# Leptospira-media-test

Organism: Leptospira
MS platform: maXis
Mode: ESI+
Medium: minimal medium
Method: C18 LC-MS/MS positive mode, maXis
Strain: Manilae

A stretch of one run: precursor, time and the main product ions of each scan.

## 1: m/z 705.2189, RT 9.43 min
LOW (up to 10%) at m/z 361.027,385.334,299.066,357.062,359.030.
MID (10 to 30%) at m/z 384.324,401.353.
HIGH (over 30%) at m/z 705.220.

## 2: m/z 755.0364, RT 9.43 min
HIGH (over 30%) at m/z 753.188,752.200,447.296,117.092,505.340,175.132.

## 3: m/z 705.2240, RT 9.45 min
LOW (up to 10%) at m/z 384.329,431.089,583.179,385.336,401.349,163.074,402.356,361.028,584.182,585.194,666.601,359.031,355.299.
HIGH (over 30%) at m/z 705.222.

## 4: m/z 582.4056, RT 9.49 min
LOW (up to 10%) at m/z 579.337,580.354,115.110.
MID (10 to 30%) at m/z 558.022.
HIGH (over 30%) at m/z 582.402.

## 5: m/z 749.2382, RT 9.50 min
LOW (up to 10%) at m/z 149.060,301.061,355.062,223.062,300.060,356.072,357.066,747.282,359.029,281.050,298.083,605.547,167.057,371.097,224.063,297.082.
MID (10 to 30%) at m/z 299.063.
HIGH (over 30%) at m/z 749.235.

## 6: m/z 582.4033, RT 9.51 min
LOW (up to 10%) at m/z 579.350,579.393.
MID (10 to 30%) at m/z 558.019.
HIGH (over 30%) at m/z 582.405.

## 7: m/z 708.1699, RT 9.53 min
LOW (up to 10%) at m/z 355.069,301.060,358.067,223.066,300.064,359.028,224.066,362.029,373.101,225.060,299.061,705.219,285.010,374.098,361.027.
MID (10 to 30%) at m/z 357.072,356.069.
HIGH (over 30%) at m/z 708.172.

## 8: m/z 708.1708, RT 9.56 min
LOW (up to 10%) at m/z 301.056,358.072,361.027,285.009,300.063,167.053,373.099,362.025,302.056,287.006.
MID (10 to 30%) at m/z 706.208,357.068,299.063,355.069,356.068,359.030.
HIGH (over 30%) at m/z 708.172,705.211.

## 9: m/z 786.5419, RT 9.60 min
LOW (up to 10%) at m/z 175.131,157.102,447.288,355.072.
HIGH (over 30%) at m/z 786.538.

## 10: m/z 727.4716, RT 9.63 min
LOW (up to 10%) at m/z 87.044,704.468.
HIGH (over 30%) at m/z 727.472.

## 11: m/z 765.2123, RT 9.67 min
LOW (up to 10%) at m/z 357.068,355.072,356.072,299.064,300.064,223.066,301.061,373.098,358.068,287.007,285.011,372.102,371.102,359.027,297.080,361.031,431.087.
HIGH (over 30%) at m/z 765.211.

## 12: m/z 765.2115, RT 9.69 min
LOW (up to 10%) at m/z 355.071,357.068,356.072,299.065,763.251,301.059,223.061,361.024,431.088,224.065,360.027,285.004,359.025,358.070,300.060,373.098,286.013.
HIGH (over 30%) at m/z 765.212.

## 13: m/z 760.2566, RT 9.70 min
LOW (up to 10%) at m/z 225.048,224.067,372.105.
MID (10 to 30%) at m/z 356.071,297.083,429.088,285.010,360.025,300.063,445.120,357.069,281.048,430.088.
HIGH (over 30%) at m/z 355.070,299.063,359.027,371.102,223.063.

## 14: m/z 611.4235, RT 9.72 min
LOW (up to 10%) at m/z 609.338.
HIGH (over 30%) at m/z 611.427.

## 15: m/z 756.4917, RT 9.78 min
LOW (up to 10%) at m/z 733.486,359.027,734.493,591.369,371.098,356.072.
MID (10 to 30%) at m/z 355.073.
HIGH (over 30%) at m/z 756.492.

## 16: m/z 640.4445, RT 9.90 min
LOW (up to 10%) at m/z 299.059,115.116,428.688,223.062.
HIGH (over 30%) at m/z 640.448.

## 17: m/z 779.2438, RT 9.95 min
LOW (up to 10%) at m/z 87.046,163.076,301.057,356.069,299.064,359.025,777.281.
HIGH (over 30%) at m/z 779.242.

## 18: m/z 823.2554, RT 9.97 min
LOW (up to 10%) at m/z 297.084,357.063,301.059,356.072,300.066,233.173,223.062,298.082,285.009,137.106,821.319,117.090,373.096,371.098.
MID (10 to 30%) at m/z 299.069,355.070,149.060.
HIGH (over 30%) at m/z 823.255.

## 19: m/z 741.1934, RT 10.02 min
LOW (up to 10%) at m/z 503.110,240.099.
MID (10 to 30%) at m/z 300.063,355.072,149.046,239.095,225.043,285.011,360.028,281.050,429.093,356.071,301.059,344.978.
HIGH (over 30%) at m/z 299.063,359.028,167.055,415.038.

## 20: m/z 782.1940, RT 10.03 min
MID (10 to 30%) at m/z 301.059,223.064,359.027,355.068,361.031,285.010,373.100,358.063,287.009,779.245,300.056,167.058,224.066,372.103.
HIGH (over 30%) at m/z 782.188,356.072,299.061,357.067.

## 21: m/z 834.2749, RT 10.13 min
MID (10 to 30%) at m/z 357.068,300.062,430.092,360.029,431.088,361.028,372.104,285.010,167.056.
HIGH (over 30%) at m/z 355.071,359.029,299.060,429.090,223.063,371.103,356.071,445.121,297.084.

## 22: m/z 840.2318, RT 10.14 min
LOW (up to 10%) at m/z 300.064,357.068,359.028,356.071,360.028,223.063,301.060,355.069,430.092,431.086,373.099,432.085,225.046,447.118,358.069.
MID (10 to 30%) at m/z 361.027,299.060.
HIGH (over 30%) at m/z 840.231.

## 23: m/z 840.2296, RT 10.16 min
LOW (up to 10%) at m/z 300.058,355.075,359.030,361.025,431.090,223.066,301.057,224.061,429.089,357.074,430.093,225.044,358.064,356.079.
MID (10 to 30%) at m/z 838.271,837.267,299.062.
HIGH (over 30%) at m/z 840.232.

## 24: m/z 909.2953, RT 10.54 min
LOW (up to 10%) at m/z 447.119,361.028.
MID (10 to 30%) at m/z 299.061,372.102,445.119,357.068,430.091,373.095,297.083,431.087,300.063,285.010,360.030.
HIGH (over 30%) at m/z 355.070,371.100,429.089,359.028,356.072.

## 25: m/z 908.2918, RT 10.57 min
MID (10 to 30%) at m/z 300.061,357.065,372.102,415.036,445.120,301.060,503.109,430.090,373.096,360.029.
HIGH (over 30%) at m/z 355.071,299.062,371.103,359.029,356.070,297.084,429.088,223.064.

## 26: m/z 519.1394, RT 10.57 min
LOW (up to 10%) at m/z 416.024.
MID (10 to 30%) at m/z 300.063,344.971,301.057,345.973,281.053,225.045,239.095,359.031,276.848,415.036,326.970.
HIGH (over 30%) at m/z 299.061,167.054,149.044.

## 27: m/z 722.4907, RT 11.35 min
LOW (up to 10%) at m/z 553.336,663.388,299.066.
MID (10 to 30%) at m/z 496.270,609.393,686.446,439.202,665.457.
HIGH (over 30%) at m/z 495.268,607.395,551.328,663.457,685.434,608.394,664.456,552.327.

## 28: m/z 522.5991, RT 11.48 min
LOW (up to 10%) at m/z 299.062,167.055,223.057,270.316.
HIGH (over 30%) at m/z 522.599.
